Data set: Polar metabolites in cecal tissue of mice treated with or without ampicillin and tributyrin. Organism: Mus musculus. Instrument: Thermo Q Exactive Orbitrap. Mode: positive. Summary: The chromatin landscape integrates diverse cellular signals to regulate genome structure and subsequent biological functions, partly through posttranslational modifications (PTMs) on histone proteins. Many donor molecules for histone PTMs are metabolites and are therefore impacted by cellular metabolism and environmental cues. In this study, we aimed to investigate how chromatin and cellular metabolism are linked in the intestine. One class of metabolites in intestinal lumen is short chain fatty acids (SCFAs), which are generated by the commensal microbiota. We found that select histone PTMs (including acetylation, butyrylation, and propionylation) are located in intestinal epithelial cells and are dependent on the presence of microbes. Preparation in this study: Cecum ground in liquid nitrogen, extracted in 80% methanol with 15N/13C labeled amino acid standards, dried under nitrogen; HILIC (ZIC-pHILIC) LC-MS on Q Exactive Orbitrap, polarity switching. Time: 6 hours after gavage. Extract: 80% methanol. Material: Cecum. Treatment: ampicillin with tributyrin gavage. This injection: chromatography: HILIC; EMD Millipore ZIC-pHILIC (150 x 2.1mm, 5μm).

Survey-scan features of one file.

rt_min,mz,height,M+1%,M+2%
7.08,578.280,2.9e5,28,5
7.08,659.361,9.5e4,-,-
7.10,325.139,1.1e5,-,-
7.10,236.092,1.1e5,-,-
7.10,149.046,9.4e4,-,-
7.10,150.038,8.5e4,-,-
7.10,400.270,8.3e4,-,-
7.10,152.050,8.2e4,-,-
7.11,562.333,1.4e5,56,-
7.11,561.325,8.3e4,62,-
7.11,673.247,7.3e4,43,-
7.11,541.830,6.8e4,-,-
7.14,86.060,5.8e5,-,-
7.14,115.069,3.0e5,-,-
7.14,200.092,8.9e4,-,-
7.14,771.213,3.5e5,43,13
7.14,548.318,2.3e5,65,-
7.14,540.320,8.2e4,70,-
7.17,144.065,5.9e5,8,-
7.17,257.113,5.5e5,11,-
7.17,176.038,4.4e5,-,-
7.17,72.973,2.9e5,-,-
7.17,146.081,2.7e5,-,-
7.17,160.097,2.1e5,-,-
7.17,379.208,1.2e5,-,-
7.17,60.081,1.2e5,-,-
7.17,245.150,8.0e4,-,-
7.17,690.338,3.3e5,38,30
7.17,521.130,1.0e5,29,-
7.17,466.291,8.1e4,33,-
7.17,736.456,7.7e4,41,-
7.20,251.078,1.7e5,-,-
7.20,294.101,1.2e5,-,-
7.20,76.039,1.2e5,-,-
7.20,191.111,8.5e4,-,-
7.20,206.102,8.1e4,-,-
7.20,185.044,7.5e4,-,-
7.20,377.146,7.0e4,-,-
7.20,594.254,1.7e5,-,-
7.23,72.974,4.8e5,-,-
